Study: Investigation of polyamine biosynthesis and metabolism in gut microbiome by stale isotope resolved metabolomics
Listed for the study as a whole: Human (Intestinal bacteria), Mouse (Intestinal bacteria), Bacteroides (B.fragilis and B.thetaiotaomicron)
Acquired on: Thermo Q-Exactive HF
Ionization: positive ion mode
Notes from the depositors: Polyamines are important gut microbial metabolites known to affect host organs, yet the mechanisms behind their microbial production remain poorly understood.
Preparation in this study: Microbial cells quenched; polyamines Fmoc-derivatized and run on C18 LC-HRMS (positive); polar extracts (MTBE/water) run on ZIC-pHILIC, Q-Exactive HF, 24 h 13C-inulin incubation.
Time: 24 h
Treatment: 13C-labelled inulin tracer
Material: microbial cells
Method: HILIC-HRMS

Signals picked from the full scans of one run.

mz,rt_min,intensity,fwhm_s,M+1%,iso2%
118.1228,8.57,3.1e5,71,-,-
322.2947,8.57,3.1e5,10,-,-
336.3103,8.57,2.9e5,30,19,-
319.2838,8.57,2.7e5,2,22,-
296.2581,8.57,2.6e5,63,21,-
304.9748,8.57,2.3e5,20,-,-
202.0848,8.57,1.8e5,2,-,-
469.1711,8.57,1.8e5,18,-,-
305.2682,8.57,1.7e5,7,-,-
293.2876,8.57,1.6e5,5,-,-
333.2994,8.57,1.5e5,22,-,-
585.1993,8.57,1.5e5,16,-,-
235.1538,8.57,1.4e5,5,-,-
217.1069,8.57,1.4e5,8,-,-
125.0961,8.57,1.3e5,6,-,-
128.0705,8.57,1.3e5,5,-,-
74.0971,8.58,1.8e6,3,-,-
104.0709,8.58,9.7e5,10,-,-
133.0858,8.60,1.1e6,5,-,-
139.1116,8.60,9.5e5,21,-,-
132.0655,8.60,5.3e5,14,-,-
156.0702,8.60,2.9e5,5,-,-
291.2162,8.60,2.5e5,3,-,-
175.0903,8.60,2.0e5,8,-,-
171.1378,8.60,2.0e5,6,-,-
259.1131,8.60,1.9e5,5,-,-
132.0565,8.60,1.7e5,3,-,-
283.0413,8.60,1.7e5,12,-,-
124.0870,8.60,1.5e5,3,-,-
156.0703,8.61,2.5e5,11,-,-
367.1641,8.62,1.8e5,22,-,-
104.0709,8.62,1.1e6,5,-,-
108.0559,8.62,6.4e5,12,-,-
103.1250,8.62,1.6e5,7,-,-
80.0500,8.63,2.1e6,1,-,-
110.0716,8.64,6.7e5,2,-,-
80.0500,8.65,1.8e6,2,-,-
152.0737,8.66,5.6e5,2,-,-
80.0501,8.67,2.0e6,3,-,-
118.0864,8.67,9.1e5,4,-,-
317.1927,8.69,2.4e5,16,16,-
472.1823,8.69,1.3e5,11,-,-
130.0498,8.69,1.7e6,5,-,-
468.1679,8.69,5.7e5,18,-,-
466.1607,8.69,4.3e5,18,-,-
102.1244,8.69,2.7e5,6,-,-
118.0864,8.71,7.8e5,2,-,-
101.0601,8.71,7.0e5,13,-,-
130.0499,8.72,2.0e6,3,-,-
136.0215,8.72,1.5e6,5,-,-
152.0737,8.74,7.0e5,5,-,-
133.0859,8.74,1.5e6,6,-,-
104.0709,8.74,1.4e6,7,4,-
118.0864,8.74,1.2e6,2,-,-
91.0587,8.74,1.2e6,11,9,-
88.0762,8.74,6.5e5,9,-,-
93.0654,8.74,6.1e5,16,-,-
88.1126,8.74,3.4e5,10,-,-
132.0565,8.74,1.3e5,2,-,-
136.0214,8.77,1.9e6,2,-,-
133.0860,8.77,1.4e6,2,7,-
371.1008,8.77,6.6e5,3,27,-
119.1068,8.77,1.4e5,5,-,-
129.0659,8.77,1.5e6,5,-,-
152.0737,8.77,8.8e5,3,-,-
153.1272,8.77,5.3e5,13,-,-
132.0767,8.77,3.2e5,11,-,-
156.0702,8.77,2.4e5,7,-,-
132.0564,8.77,2.3e5,2,-,-
148.0426,8.77,2.3e5,14,-,-
212.0845,8.77,1.4e5,18,-,-
102.0917,8.81,5.2e5,4,-,-
132.0564,8.81,1.5e5,1,-,-
289.1867,8.83,2.6e5,12,-,-
218.1327,8.83,1.8e5,18,-,-
134.0810,8.83,1.5e5,22,-,-
156.0834,8.83,1.5e5,9,-,-
129.0659,8.86,1.6e6,1,-,-
152.0737,8.86,8.2e5,4,-,-
128.0722,8.86,1.3e5,3,-,-
148.1717,8.87,6.1e5,30,-,-
80.0501,8.88,2.1e6,5,-,-
129.0659,8.88,1.6e6,3,-,-
118.0864,8.89,1.3e6,4,-,-
104.0709,8.89,9.2e5,4,-,-
229.1293,8.90,1.3e5,13,-,-
131.0532,8.90,4.7e5,6,-,-
217.1292,8.92,1.2e6,18,-,-
219.1360,8.93,9.4e5,17,10,-
152.0737,8.93,8.8e5,3,-,-
138.0683,8.93,1.4e5,8,-,-
129.0658,8.93,1.6e6,2,8,-
128.0723,8.94,1.6e5,5,-,-
104.0708,8.95,8.1e5,2,-,-
152.0737,8.97,1.0e6,3,-,-
131.0531,8.97,6.3e5,3,-,-
103.1250,8.97,3.1e5,6,-,-
147.0820,8.97,1.9e5,6,-,-
119.1068,8.97,1.7e5,5,-,-
147.0703,8.97,1.6e5,4,-,-
73.0654,8.98,1.3e6,1,9,-
146.0923,8.99,5.0e5,4,-,-
128.0722,8.99,2.0e5,3,-,-
138.0683,8.99,1.5e5,2,-,-
441.2124,9.00,7.6e5,20,-,-
133.0859,9.01,1.9e6,2,-,-
136.0214,9.01,1.7e6,16,-,-
129.0658,9.01,1.5e6,6,-,-
84.0449,9.01,1.5e6,6,-,-
150.0670,9.01,1.3e6,17,-,-
101.0601,9.01,1.2e6,5,-,-
151.0704,9.01,4.1e5,13,-,-
169.0582,9.01,3.6e5,21,-,-
147.0823,9.01,2.6e5,5,-,-
83.0609,9.01,2.4e5,12,-,-
131.0815,9.01,2.3e5,23,-,-
193.1370,9.01,2.0e5,13,-,-
372.1002,9.01,1.9e5,4,-,-
147.1013,9.01,1.3e5,1,-,-
167.0552,9.01,1.3e5,7,-,-
80.0501,9.02,1.5e6,1,-,-
435.1920,9.03,8.6e5,17,-,-
442.2159,9.03,6.5e5,18,-,-
444.2225,9.03,4.1e5,20,-,-
445.2260,9.03,2.8e5,18,-,-
128.0724,9.03,2.0e5,2,-,-
402.2174,9.03,1.6e5,9,-,-
195.1433,9.03,1.5e5,9,-,-
196.1467,9.03,1.3e5,4,-,-
440.2094,9.04,1.2e6,15,-,-
443.2191,9.04,5.4e5,20,-,-
446.2292,9.04,2.2e5,20,-,-
130.0448,9.04,1.3e5,11,-,-
84.0449,9.06,1.6e6,3,-,-
101.0601,9.06,1.1e6,7,-,-
123.0553,9.06,8.3e5,27,-,-
88.0762,9.06,6.7e5,8,-,-
151.0897,9.06,4.6e5,7,-,-
103.1250,9.06,3.6e5,2,-,-
128.0723,9.06,2.6e5,6,-,-
149.0447,9.06,2.0e5,1,-,-
103.0755,9.06,1.7e5,3,-,-
112.0871,9.06,1.5e5,2,-,-
130.0549,9.06,1.5e5,15,-,-
148.0733,9.07,2.9e5,19,-,-
150.0863,9.07,2.1e5,8,-,-
73.0654,9.07,1.3e6,2,-,-
101.0601,9.07,6.0e5,2,-,-
226.0199,9.09,2.8e5,19,-,-
146.0923,9.10,1.2e6,6,-,-
151.0703,9.10,3.2e5,4,-,-
80.0500,9.10,1.8e6,3,-,-
358.1636,9.10,1.8e5,15,-,-
73.0654,9.11,1.3e6,2,6,-
84.0449,9.12,1.3e6,4,-,-
102.0553,9.12,7.1e5,14,8,-
150.0863,9.12,1.9e5,8,-,-
103.1250,9.13,2.3e5,3,-,-
84.0449,9.15,1.0e6,1,-,-
149.0829,9.15,6.4e5,3,-,-
103.1250,9.15,2.2e5,1,-,-
138.0683,9.16,2.0e5,12,-,-
148.0660,9.16,1.3e5,6,-,-
151.0897,9.16,3.4e5,10,-,-
233.1960,9.16,1.7e5,11,-,-
335.0698,9.16,1.4e5,4,64,-
101.0601,9.17,9.8e5,2,-,-
234.1994,9.17,5.6e5,13,18,-
230.1860,9.17,5.4e5,12,-,-
286.1506,9.17,4.8e5,13,-,-
664.1154,9.17,3.4e5,9,32,-
315.2022,9.17,2.6e5,14,-,-
147.0702,9.17,2.2e5,9,-,-
147.0714,9.17,2.2e5,5,-,-
236.2060,9.17,1.9e5,8,-,-
149.0830,9.18,7.0e5,6,-,-
353.0866,9.18,1.5e5,18,-,-
232.1927,9.18,8.4e5,11,-,-
152.0931,9.18,1.3e5,17,-,-
148.0540,9.19,2.0e5,12,-,-
137.0651,9.19,1.5e5,26,-,-
332.5613,9.19,3.3e5,27,39,-
84.0449,9.20,1.8e6,3,4,7
139.0718,9.20,1.4e5,5,-,-
133.0607,9.20,1.4e6,17,-,-
136.0617,9.20,1.0e6,32,-,-
101.0713,9.20,7.7e5,17,-,-
151.0703,9.20,6.4e5,7,-,-
103.1250,9.20,5.1e5,4,-,-
147.0825,9.20,3.1e5,7,-,-
148.0663,9.20,2.9e5,8,-,-
59.0612,9.20,1.9e5,5,-,-
191.0741,9.20,1.5e5,11,-,-
341.5916,9.20,1.3e5,1,-,-
118.0905,9.20,1.3e5,5,-,-
74.0971,9.23,2.1e6,3,-,-
134.0632,9.23,4.7e5,16,-,-
262.0030,9.23,1.6e5,12,-,-
149.0574,9.23,1.4e5,12,-,-
84.0449,9.24,1.1e6,3,-,-
128.0723,9.24,2.1e5,8,-,-
148.0672,9.24,2.1e5,2,-,-
260.9995,9.26,1.6e6,15,-,-
177.1143,9.26,1.8e6,28,7,5
258.1445,9.26,1.3e6,19,14,-
175.1076,9.26,1.0e6,28,-,-
190.1184,9.26,6.3e5,18,-,-
348.0699,9.26,4.9e5,21,-,-
176.1109,9.26,2.3e5,13,-,-
176.0745,9.26,2.0e5,16,-,-
262.9953,9.26,1.9e5,3,-,-
138.0683,9.26,1.6e5,6,-,-
147.0830,9.26,1.3e5,6,-,-
151.0704,9.27,5.7e5,5,-,-
148.0546,9.28,2.4e5,8,-,-
102.1550,9.29,3.1e5,4,-,-
148.0677,9.29,1.5e5,2,-,-
100.0761,9.29,1.0e6,8,-,-
372.2236,9.29,2.2e5,12,-,-
148.0542,9.30,2.1e5,6,-,-
106.0865,9.31,7.9e5,3,-,-
90.0554,9.31,6.5e5,4,-,-
119.1068,9.31,1.3e5,3,-,-
100.0761,9.33,1.7e6,3,-,-
118.1228,9.33,4.6e5,15,-,-
148.0551,9.33,3.1e5,2,-,-
128.0722,9.33,1.4e5,5,-,-
138.0683,9.33,1.7e5,5,-,-
177.0214,9.34,1.8e5,8,-,-
155.0426,9.34,1.3e5,17,-,-
151.0704,9.35,4.7e5,5,-,-
239.2245,9.35,1.9e5,11,-,-
60.0452,9.37,9.2e5,8,-,-
103.1250,9.37,5.0e5,3,-,-
72.0815,9.37,2.9e5,35,-,-
92.0621,9.37,2.3e5,5,-,-
72.0451,9.37,1.4e5,2,-,-
293.2876,9.37,1.3e5,16,-,-
244.1653,9.39,1.2e6,12,-,-
222.1073,9.41,2.3e5,10,-,-
132.0766,9.41,1.7e5,9,-,-
242.0148,9.41,1.3e5,4,-,-
136.0514,9.41,1.7e5,5,-,-
73.0655,9.43,1.2e6,3,-,-
158.1538,9.43,2.1e6,19,-,-
118.1228,9.43,3.2e5,15,-,-
245.1685,9.43,1.6e5,10,-,-
144.1018,9.43,1.4e5,8,-,-
106.0865,9.45,1.6e6,2,7,-
106.0501,9.46,5.4e5,2,-,-
329.1736,9.47,1.1e6,24,-,-
118.0822,9.47,2.2e5,5,-,-
74.0607,9.48,1.8e6,2,-,-
136.0513,9.49,2.8e5,3,-,-
119.1068,9.49,1.3e5,4,-,-
100.0761,9.50,1.9e6,4,-,-
178.1096,9.50,1.5e5,12,-,-
130.0975,9.50,1.4e5,10,-,-
133.0858,9.50,1.7e6,2,8,-
87.0445,9.50,8.8e5,16,-,-
86.0606,9.50,7.1e5,11,-,-
108.0842,9.50,3.4e5,9,-,-
116.1435,9.50,3.2e5,16,-,-
159.1571,9.50,2.0e5,19,-,-
123.0403,9.50,1.7e5,16,-,-
179.1129,9.50,1.4e5,6,-,-
138.0581,9.53,1.8e5,6,-,-
330.1772,9.55,1.6e5,14,-,-
100.0761,9.55,1.5e6,5,7,-
172.0603,9.55,4.1e5,10,-,-
294.9848,9.55,4.1e5,11,-,-
310.1757,9.55,3.8e5,11,19,-
338.1817,9.55,3.7e5,15,-,-
272.1714,9.55,2.1e5,17,-,-
237.1352,9.55,1.3e5,6,-,-
309.1563,9.55,1.3e5,8,-,-
106.0501,9.56,1.5e6,5,-,-
376.0626,9.56,1.5e5,11,-,-
148.0538,9.57,1.7e5,10,-,-
273.0028,9.58,2.2e6,13,-,-
119.0897,9.58,1.8e6,24,5,-
80.0501,9.58,1.5e6,1,-,-
134.0632,9.58,8.0e5,4,-,-
174.0670,9.58,7.7e5,10,-,-
181.0719,9.58,6.8e5,11,-,-
371.1008,9.58,6.2e5,7,-,-
274.9986,9.58,2.8e5,15,-,-
158.0447,9.58,2.4e5,8,-,-
118.0822,9.58,2.3e5,10,-,-
196.0910,9.58,2.1e5,11,-,-
163.0614,9.58,2.1e5,8,-,-
195.0877,9.58,1.9e5,11,-,-
197.0944,9.58,1.5e5,8,-,-
252.1883,9.58,1.4e5,4,-,-
74.0608,9.59,1.9e6,2,-,-
76.0399,9.60,6.9e5,5,-,-
102.1246,9.60,4.6e5,5,-,-
103.1250,9.60,2.1e5,3,-,-
106.0501,9.62,1.9e6,3,-,-
80.0501,9.62,1.8e6,2,-,-
106.0865,9.62,4.1e5,3,-,-
76.0399,9.63,1.0e6,2,-,-
159.0763,9.64,9.0e5,3,-,-
134.0632,9.64,5.9e5,4,-,-
80.0501,9.64,2.0e6,2,-,-
90.0465,9.65,3.5e5,10,-,-
138.0581,9.66,2.2e5,11,-,-
148.1072,9.66,2.1e5,3,-,-
76.0310,9.66,1.4e5,6,-,-
210.1696,9.66,1.6e5,1,-,-
262.9953,9.67,1.7e5,11,-,-
299.0362,9.67,1.5e5,5,-,-
249.1078,9.67,1.4e5,12,-,-
84.0449,9.69,2.2e6,4,5,8
151.0703,9.69,1.9e6,4,-,-
258.9839,9.69,1.8e6,12,9,10
205.0858,9.69,1.6e6,15,-,-
139.1116,9.69,1.3e6,2,10,-
190.1822,9.69,1.1e6,2,-,-
203.1136,9.69,1.1e6,7,9,7
188.1756,9.69,9.8e5,78,21,-
236.1125,9.69,9.5e5,2,-,-
371.1008,9.69,7.9e5,5,-,-
153.1272,9.69,7.8e5,4,-,-
158.1650,9.69,7.7e5,11,-,-
88.0398,9.69,7.1e5,12,-,-
308.2791,9.69,6.1e5,6,-,-
145.1223,9.69,5.9e5,4,-,-
143.1065,9.69,5.3e5,3,-,-
159.0651,9.69,5.0e5,4,-,-
135.0666,9.69,4.5e5,2,-,-
149.0575,9.69,4.5e5,5,-,-
116.0166,9.69,4.4e5,2,-,-
116.0344,9.69,4.3e5,11,-,-
160.1717,9.69,4.3e5,95,-,-
209.9709,9.69,3.9e5,1,-,-
144.0655,9.69,3.8e5,1,-,-
177.0214,9.69,3.8e5,9,-,-
133.0598,9.69,3.7e5,1,-,-
127.1117,9.69,3.7e5,2,-,-
170.0422,9.69,3.4e5,7,-,-
119.0443,9.69,3.3e5,2,-,-
392.2870,9.69,2.8e5,7,-,-
216.0629,9.69,2.5e5,2,-,-
115.0755,9.69,2.4e5,2,-,-
83.0609,9.69,2.4e5,2,-,-
388.1272,9.69,2.3e5,2,-,-
157.1221,9.69,2.3e5,1,-,-
131.0338,9.69,2.2e5,4,-,-
59.0612,9.69,2.0e5,4,-,-
129.0910,9.69,2.0e5,2,-,-
107.0534,9.69,2.0e5,5,-,-
158.0447,9.69,1.9e5,2,-,-
88.0583,9.69,1.9e5,2,-,-
262.0029,9.69,1.8e5,2,-,-
167.0554,9.69,1.7e5,2,-,-
187.1262,9.69,1.7e5,3,-,-
104.0620,9.69,1.7e5,5,-,-
103.0755,9.69,1.6e5,2,-,-
106.0686,9.69,1.6e5,8,-,-
202.0847,9.69,1.6e5,3,-,-
125.0961,9.69,1.5e5,2,-,-
245.1129,9.69,1.5e5,3,-,-
157.0605,9.69,1.5e5,2,-,-
184.0817,9.69,1.5e5,3,-,-
269.0258,9.69,1.5e5,3,-,-
247.2264,9.69,1.5e5,6,-,-
109.0763,9.69,1.4e5,2,-,-
201.1482,9.69,1.4e5,2,-,-
199.1691,9.69,1.4e5,4,-,-
221.0796,9.69,1.4e5,4,-,-
144.1380,9.69,1.4e5,2,-,-
75.1004,9.69,1.4e5,8,-,-
373.0977,9.69,1.3e5,2,-,-
212.0844,9.69,1.3e5,13,-,-
179.1276,9.69,1.3e5,1,-,-
214.0990,9.69,1.3e5,6,-,-
192.1891,9.70,3.5e5,2,-,-
99.0808,9.70,3.2e5,2,-,-
119.1068,9.70,3.1e5,1,-,-
291.2163,9.70,2.7e5,2,-,-
121.0860,9.70,2.4e5,2,-,-
216.0299,9.70,2.4e5,9,-,-
359.1476,9.70,2.2e5,9,-,-
156.1494,9.70,1.9e5,2,-,-
85.0653,9.70,1.8e5,1,-,-
252.1439,9.70,1.7e5,1,-,-
81.0705,9.70,1.7e5,1,-,-
303.1772,9.70,1.6e5,14,-,-
170.1538,9.70,1.6e5,2,-,-
333.2993,9.70,1.4e5,2,-,-
97.0652,9.70,1.4e5,1,-,-
117.0548,9.70,1.4e5,3,-,-
252.1883,9.70,1.3e5,2,-,-
104.0708,9.73,2.1e6,1,-,-
102.0553,9.73,1.9e6,2,6,-
101.0601,9.73,1.8e6,2,-,-
60.0452,9.73,1.3e6,6,-,-
102.1011,9.73,3.3e5,4,-,-
70.0658,9.73,2.3e5,7,-,-
